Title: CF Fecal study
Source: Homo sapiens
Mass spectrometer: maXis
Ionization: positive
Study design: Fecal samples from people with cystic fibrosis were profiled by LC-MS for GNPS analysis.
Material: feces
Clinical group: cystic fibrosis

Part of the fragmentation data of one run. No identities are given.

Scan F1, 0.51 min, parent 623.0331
125.9935 29
206.9686 21
226.9762 23
245.9406 21
287.9461 23
290.9328 23
291.9430 32
331.9543 30
351.9606 36
353.9589 20
393.9728 51
395.9652 43
413.9791 21
415.9720 29
416.9576 29
455.9824 52
475.9901 55
477.9884 56
540.0089 76
540.9965 19
558.0205 27
623.0325 100

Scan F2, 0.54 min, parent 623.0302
168.0020 23
243.9380 23
265.9426 15
269.9344 24
274.9287 20
289.9402 18
329.9601 20
331.9522 31
349.9653 31
351.9633 21
353.9499 20
372.9506 15
391.9758 18
393.9736 31
395.9693 22
411.9811 17
413.9758 42
415.9648 22
455.9854 26
457.9761 25
475.9941 63
477.9896 35
478.9891 20
540.0108 99
541.0209 17
558.0117 59
559.0193 15
623.0303 100

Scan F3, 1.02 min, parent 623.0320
243.9373 12
245.9425 16
248.9830 13
289.9410 15
290.9785 13
309.9492 16
329.9568 19
331.9531 18
351.9560 24
352.9424 13
353.9540 15
354.9358 15
371.9656 20
391.9695 17
393.9677 57
395.9606 12
396.9469 15
398.9627 14
411.9746 16
413.9717 18
415.9730 26
475.9929 22
477.9898 21
478.9870 11
540.0078 53
541.0102 16
558.0118 36
623.0338 100

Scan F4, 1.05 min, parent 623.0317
125.9921 23
131.9563 16
269.9390 27
288.9409 14
289.9416 22
290.0034 14
291.9367 18
292.9259 16
329.9584 17
331.9543 35
332.9435 13
351.9598 12
352.9438 14
371.9698 12
391.9779 12
393.9694 40
395.9621 14
413.9742 24
414.9675 15
415.9822 25
416.9603 14
455.9908 21
475.9944 61
477.9883 81
540.0068 100
541.0125 20
558.0152 30
623.0339 68

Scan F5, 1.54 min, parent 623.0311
206.9722 13
268.9284 14
269.9395 13
274.9357 14
287.9453 26
289.9438 36
292.9217 15
309.9478 17
329.9578 13
331.9496 27
332.9377 21
351.9581 34
352.9399 22
353.9545 18
373.9616 14
393.9681 31
395.9662 20
411.9748 27
413.9739 19
415.9717 30
455.9870 29
475.9925 59
477.0020 18
477.9902 58
493.9997 15
540.0055 84
558.0145 41
623.0295 100

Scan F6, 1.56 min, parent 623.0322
125.9939 16
168.0003 17
243.9344 16
269.9391 19
287.9470 23
289.9403 30
291.9343 11
331.9581 20
332.9327 20
333.9420 12
349.9757 18
351.9548 38
371.9678 15
373.9632 18
393.9731 43
394.0312 11
411.9737 12
413.9744 27
414.9634 13
415.9689 29
455.9918 28
457.9844 11
475.9922 45
477.9901 61
494.0157 13
540.0061 89
558.0150 37
623.0310 100

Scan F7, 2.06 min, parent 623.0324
212.9101 11
243.9370 10
245.9333 12
268.9923 10
269.9384 9
287.9473 13
289.9395 22
291.9403 18
311.9446 14
329.9552 20
331.9587 16
333.9465 22
351.9602 16
353.9543 9
354.9382 14
393.9703 33
395.9693 19
413.9757 24
415.9719 28
455.9893 21
457.9861 18
475.9933 20
477.9897 48
478.9928 18
540.0048 82
541.0109 18
558.0182 30
623.0294 100

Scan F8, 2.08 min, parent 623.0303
208.9640 14
269.9393 27
287.9498 21
289.9448 19
290.0101 12
291.9377 16
311.9406 27
329.9616 15
331.9500 32
333.9543 13
350.9441 14
351.9565 21
352.9496 13
393.9696 40
395.9692 12
396.9561 15
411.9808 22
413.9782 32
415.9739 31
416.9649 23
455.9867 21
457.9830 22
475.9967 30
477.9934 30
540.0079 78
541.0149 13
558.0096 32
623.0323 100

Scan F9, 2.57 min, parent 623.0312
125.9950 10
186.9657 12
204.9781 10
228.9831 11
243.9359 10
246.9180 13
269.9968 12
287.9512 11
290.9254 15
311.9475 14
329.9584 13
331.9474 22
334.9404 11
351.9604 28
391.9690 17
393.9666 27
413.9703 24
414.9713 10
415.9730 21
455.9871 10
457.9750 11
475.9900 28
477.9905 42
494.0007 9
540.0044 80
541.0156 13
558.0126 29
623.0316 100

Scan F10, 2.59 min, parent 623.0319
182.9670 20
206.9693 15
212.9163 18
247.9334 23
248.9129 16
269.9343 28
289.9448 55
290.9251 28
290.9885 20
311.9523 16
331.9546 19
332.9382 18
334.9320 16
351.9606 16
370.9548 20
393.9693 38
413.9799 68
415.9708 23
416.9648 19
455.9868 38
456.9857 16
475.9948 50
476.9901 16
477.9842 63
540.0068 92
558.0132 37
559.0222 16
623.0297 100

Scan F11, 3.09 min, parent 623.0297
125.9898 29
186.9590 20
245.9375 16
247.9314 19
248.9142 24
268.9304 19
269.9316 28
272.9355 22
287.9509 29
289.9414 27
290.9233 33
331.9554 31
333.9478 27
336.9490 19
353.9457 18
373.9673 25
393.9691 64
413.9780 56
415.9724 27
455.9838 48
456.9962 14
457.9858 16
475.9920 45
477.9892 100
540.0037 99
541.0011 34
558.0168 57
623.0303 91

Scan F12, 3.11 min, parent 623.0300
125.9909 9
181.9567 10
227.9918 15
245.9308 10
270.9750 9
287.9543 11
288.9394 11
290.0091 12
290.9335 14
309.9460 18
311.9464 10
329.9571 15
331.9582 20
351.9553 11
352.9443 18
373.9627 16
393.9680 39
395.9570 17
413.9811 19
415.9723 15
455.9865 44
457.9796 12
475.9942 17
477.9868 49
540.0071 100
541.0060 23
558.0127 28
623.0350 80

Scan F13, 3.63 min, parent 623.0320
246.9191 10
248.9834 19
267.9383 17
287.9473 24
289.9481 21
290.0078 9
292.9224 13
311.9460 14
331.9539 25
351.9613 19
352.9421 11
353.9503 12
371.9622 11
391.9687 15
393.9696 32
411.9755 12
413.9762 19
415.9766 20
433.9798 13
434.9622 13
455.9857 16
457.9865 13
475.9908 28
477.9907 30
495.9962 11
540.0079 68
558.0187 26
623.0283 100

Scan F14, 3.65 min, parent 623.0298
186.9601 15
204.9756 22
206.9704 15
213.1252 12
245.9358 10
250.9098 20
274.9299 18
287.9476 23
289.9418 24
290.9194 11
291.9401 16
292.9225 15
329.9614 10
331.9548 20
351.9584 24
373.9605 10
393.9708 24
395.9647 11
413.9751 17
415.9753 13
435.9690 12
455.9880 16
475.9936 21
477.9877 47
540.0001 100
541.0128 27
558.0140 44
623.0322 86

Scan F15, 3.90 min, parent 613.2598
126.0241 9
172.0436 6
189.1308 6
199.1497 7
208.0625 9
222.0613 28
223.0590 8
225.1620 7
249.1642 7
264.1090 7
264.1866 6
380.2041 12
418.2082 6
426.2224 6
451.2470 5
452.2266 8
453.2272 5
470.2364 6
471.2411 8
472.2337 6
488.2493 30
489.2455 13
490.2400 7
576.2179 7
577.2323 7
595.2442 12
596.2559 6
613.2588 100

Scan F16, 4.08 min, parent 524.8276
133.0858 14
147.1161 10
166.0909 12
177.1121 11
185.1318 11
189.1264 8
197.1315 14
210.1136 15
211.1498 10
215.1426 10
221.1375 10
239.1766 11
243.1525 11
253.1976 14
255.1743 11
271.2070 10
273.2197 8
279.2078 28
297.2211 100
298.2237 18
313.2123 9
315.2317 83
316.2329 18
333.2418 57
334.2444 9
349.2354 10
351.2516 18
385.2736 8

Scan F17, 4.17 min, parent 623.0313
247.9290 12
267.9365 12
274.9325 15
285.9562 14
287.9461 18
289.9441 27
291.9366 14
309.9500 15
331.9520 33
334.9348 12
351.9521 22
352.9502 11
353.0014 13
371.9720 15
391.9765 13
393.9690 17
395.9645 22
413.9778 24
415.9734 27
455.9911 22
475.9917 31
477.9892 50
540.0061 66
546.1522 14
558.0175 25
620.2961 21
621.3056 11
623.0317 100

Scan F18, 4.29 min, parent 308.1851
99.0564 10
108.0424 46
141.0524 16
154.0588 27
156.0109 73
156.0772 100
173.0596 9
218.0217 22
245.1047 18

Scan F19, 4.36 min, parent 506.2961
97.0648 6
109.0635 14
121.0981 5
141.0197 9
159.1159 7
171.1113 7
175.1481 7
181.1000 6
197.1284 5
229.1592 5
237.1620 9
253.1922 14
256.1761 5
261.1548 5
268.1848 6
269.1907 5
271.2069 7
272.2063 5
295.2065 11
313.2151 38
314.2191 21
331.2264 100
332.2296 29
333.2344 5
335.2436 5
374.2462 9
433.2017 5
504.2955 8

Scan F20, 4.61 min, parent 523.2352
127.0395 10
131.0882 3
135.1188 5
157.1029 3
159.1185 4
169.0489 4
170.0573 10
183.1201 4
204.0852 3
213.1626 3
303.1923 4
362.2600 3
389.2710 4
425.2668 73
426.2750 22
443.2769 22
444.2859 9
521.3455 5
523.2342 100

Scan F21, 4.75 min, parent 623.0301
133.0874 45
144.0745 22
146.0950 31
168.1059 36
177.1124 85
190.1179 23
210.1135 56
221.1410 34
246.9256 26
269.9280 24
274.9314 23
291.9369 36
311.9448 27
329.9570 22
331.9538 46
351.9557 25
353.9569 28
393.9701 59
413.9731 41
415.9718 31
416.9528 26
455.9843 45
475.9831 22
477.9910 64
520.0043 25
540.0035 96
541.0021 21
623.0327 100

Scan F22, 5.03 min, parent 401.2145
231.0819 11
401.2142 100

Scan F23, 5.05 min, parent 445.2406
217.1031 8
275.1091 22
297.1265 4
309.2364 7
387.2356 7
388.2371 5
411.2859 6
412.2418 5
429.3067 4
430.2613 6
445.2401 100

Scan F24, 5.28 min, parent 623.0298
125.9900 27
206.9675 21
245.9324 45
246.9231 21
289.9446 36
290.9295 34
291.9362 19
299.2574 17
309.9540 18
331.9503 29
333.9504 14
354.9406 25
393.9633 28
413.3127 25
413.9785 26
415.9687 30
433.9839 23
455.9903 47
475.9954 53
477.9847 55
494.0065 14
540.0089 86
558.0176 64
559.0056 15
623.0352 100

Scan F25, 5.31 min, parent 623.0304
204.0854 40
212.9159 18
245.9362 24
247.9308 23
251.1767 21
287.9479 22
290.0168 18
290.9268 20
291.9365 41
299.2592 25
329.9593 37
331.9543 71
349.9646 34
351.9635 31
368.2477 32
391.9730 28
393.9702 57
413.9749 41
414.9749 20
415.9688 34
435.9759 21
455.9839 38
475.9931 33
477.9893 43
540.0070 58
541.0024 19
558.0159 77
623.0269 100

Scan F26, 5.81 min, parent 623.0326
245.9457 23
287.9482 29
289.9486 19
291.9373 23
331.9553 29
351.9546 20
353.9544 23
391.9759 31
393.9715 64
413.9790 37
414.9787 35
415.9945 29
416.9415 20
437.1920 25
438.1976 21
455.9836 62
457.9780 22
475.9967 30
477.9942 53
478.9951 21
540.0073 73
541.0193 22
558.0168 53
623.0281 100

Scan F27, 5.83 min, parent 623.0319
269.9326 23
289.9457 36
290.9354 19
329.9590 25
331.9513 38
334.9473 17
349.9782 21
391.9698 19
393.9711 52
411.9755 25
413.9713 34
415.9678 20
455.9886 66
457.9833 26
475.9939 25
477.9824 55
480.0103 26
540.0045 72
558.0195 37
623.0337 100

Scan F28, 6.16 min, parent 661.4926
262.2532 9
301.1602 8
314.1891 4
315.1807 5
316.1877 4
317.1682 7
326.1883 5
339.2891 5
344.2039 9
345.2008 7
346.2006 6
362.2117 100
363.2130 18
364.2085 30
365.2066 10
373.1712 8
661.4919 15

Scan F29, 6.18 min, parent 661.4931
155.0067 7
263.2497 6
314.1922 15
315.1711 10
315.1981 6
327.1760 6
328.1841 7
339.2835 12
344.1997 22
346.2049 12
362.2107 100
363.2138 29
364.2100 41
365.2058 6
373.1769 13
661.4946 24

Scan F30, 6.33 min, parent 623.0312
155.0112 24
211.0373 16
245.9421 16
248.9165 16
265.9506 23
269.9376 28
289.9447 22
290.9283 15
309.9604 16
311.9515 22
329.9577 22
331.9545 19
333.9463 30
351.9607 15
353.9587 18
373.9609 19
393.9751 45
395.9688 20
413.9749 21
455.9878 16
475.9947 29
477.9893 19
478.9579 14
540.0057 88
541.0081 20
558.0197 29
605.2909 23
623.0334 100

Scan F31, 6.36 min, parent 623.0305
155.0099 16
204.9715 23
246.9191 19
267.9447 20
289.9413 24
291.9392 27
331.9595 37
349.9627 13
373.9666 17
391.9735 14
393.9716 30
413.9706 17
455.9839 36
457.9853 20
475.9940 33
477.9863 22
540.0043 42
541.0070 18
558.0177 47
623.0276 100

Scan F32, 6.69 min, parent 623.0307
247.9311 28
289.9457 17
290.9234 22
331.9551 23
373.9688 21
393.9723 31
413.9740 31
415.9620 29
455.9888 32
475.9933 24
477.9897 33
540.0102 100
541.0033 34
558.0101 37
621.2988 48
621.4212 25
623.0327 82

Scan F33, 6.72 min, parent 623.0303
248.9839 24
265.0065 15
266.9261 16
274.9355 18
283.0231 25
289.9415 16
331.9553 34
339.2867 21
351.9558 28
373.9688 19
393.9678 28
398.9774 14
413.9763 17
441.2404 26
455.9879 25
475.9965 25
477.9881 37
540.0054 47
558.0220 21
602.0212 20
621.3016 56
621.4229 14
623.0355 100

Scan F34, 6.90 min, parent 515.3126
104.1075 39
146.9813 33
184.0741 10
203.0460 4
216.9804 8
240.0999 7
258.0495 5
286.9449 6
313.2737 55
314.2729 7
415.2280 7
437.2001 5
459.2466 100
460.2510 23
467.2109 4
478.3225 8
479.3368 8
485.7788 4
515.3123 21

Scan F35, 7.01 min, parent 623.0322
206.9680 13
247.9363 11
269.9380 15
289.9909 12
291.9380 14
331.9576 19
393.9763 18
413.9783 16
455.9954 18
475.9959 28
477.9874 25
540.0024 54
558.0113 23
620.3697 15
623.0279 100

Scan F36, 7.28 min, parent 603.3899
165.0910 12
285.2785 10
341.3050 100
342.3084 30
343.3125 12
583.3172 5

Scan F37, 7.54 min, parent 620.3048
151.1597 26
265.0111 28
283.0219 42
341.3054 100
342.3066 34
443.2527 62
461.2636 35
475.9952 29
477.9933 46
540.0056 72
558.0136 37
583.3267 40

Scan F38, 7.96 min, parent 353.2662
165.0870 4
353.2664 100

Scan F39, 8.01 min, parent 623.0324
245.9394 23
287.9483 41
290.9254 25
331.9516 30
351.9575 21
352.9486 26
393.9689 61
395.9710 19
413.9767 44
415.9788 28
455.9856 66
457.9862 26
477.9869 48
540.0040 99
558.0090 57
623.0278 100

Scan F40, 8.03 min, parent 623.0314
204.9729 25
206.9683 22
289.9407 52
290.9327 28
393.9715 63
411.9802 25
413.9793 42
415.9718 29
455.9869 32
457.9799 25
475.9931 51
477.9927 32
540.0057 100
541.0078 24
558.0204 48
623.0264 71

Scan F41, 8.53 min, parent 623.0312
165.0901 38
247.9658 41
274.9355 38
290.0086 46
329.9543 27
331.9606 47
333.9478 43
352.9429 34
455.9896 29
475.9937 38
477.9953 79
540.0059 100
541.0068 36
558.0205 55
623.0325 100

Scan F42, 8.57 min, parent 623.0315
269.9364 26
331.9536 25
351.9536 26
353.9636 22
393.9648 80
413.9774 24
455.9767 30
475.9989 33
477.9864 47
540.0001 61
558.0234 23
623.0332 100

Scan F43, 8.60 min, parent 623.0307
135.1141 22
204.9771 21
274.9265 30
290.9286 20
331.9553 20
393.9703 28
413.9769 29
455.9909 60
457.9760 20
477.9901 50
540.0076 95
558.0235 44
623.0280 100

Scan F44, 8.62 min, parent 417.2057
145.0060 4
157.0098 3
159.0320 5
163.0177 6
173.0361 6
186.0475 3
201.0745 4
215.0903 4
241.1010 4
255.1181 4
297.1641 65
298.1685 13
299.1610 21
300.1703 7
325.1582 23
327.1587 8
343.1703 38
344.1766 9
345.1663 13
346.1783 4
399.1951 14
400.2021 3
401.1935 10
417.2061 100

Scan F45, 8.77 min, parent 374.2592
109.1003 13
123.1172 18
137.1307 28
161.1278 18
163.1504 17
165.1668 20
245.2258 61
246.2319 18
263.2374 100
264.2402 34
265.2433 15
337.2749 61
356.2884 13

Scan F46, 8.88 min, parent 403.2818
345.1476 5
363.1327 5
403.2808 100

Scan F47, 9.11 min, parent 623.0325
254.9307 20
274.9279 25
290.9185 23
293.2026 20
307.9578 19
331.9619 39
333.9504 30
351.9655 23
393.9688 41
413.9764 35
415.9721 25
455.9784 63
475.9890 61
477.9902 66
540.0082 53
558.0165 27
623.0342 100

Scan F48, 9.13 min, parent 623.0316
311.9450 22
331.9457 45
351.9579 28
373.9592 44
393.9710 31
413.9737 23
434.9661 27
457.9725 38
476.0034 30
476.9871 22
477.9882 54
540.0070 100
558.0051 21
623.0334 60

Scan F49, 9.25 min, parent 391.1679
105.0683 4
119.0878 3
131.0861 4
143.0855 3
147.1212 4
148.9849 3
149.0268 5
157.0065 4
158.9879 7
171.0195 5
172.9996 5
175.0026 4
175.9870 5
182.9977 4
183.0206 5
189.0094 5
189.0328 7
191.0353 6
199.0138 6
199.0414 5
209.0000 3
209.0372 5
211.0550 6
213.0314 5
215.0059 5
255.0421 4
263.0945 3
391.1684 100

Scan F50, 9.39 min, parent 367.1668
121.0998 3
131.0844 3
135.0817 2
142.9952 2
157.0028 2
158.9857 5
169.0081 3
173.0001 5
175.1472 3
184.9979 2
185.0200 3
187.0165 3
188.9928 2
189.0174 4
191.0483 5
197.0349 2
211.0547 3
213.0678 5
231.0799 2
251.0488 2
321.1663 5
349.1559 6
351.1582 4
365.1818 2
367.1689 100

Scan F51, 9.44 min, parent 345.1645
145.0048 8
146.9877 10
147.0078 11
147.9953 9
163.0148 7
171.0258 6
174.0415 6
191.0473 7
201.0580 11
215.0835 10
227.0862 8
241.1024 10
253.2554 8
255.1156 10
297.1638 31
298.1716 8
299.1588 27
325.1569 7
326.1556 7
327.1538 8
327.2899 18
328.1570 9
328.2979 8
343.1678 100
345.1682 58
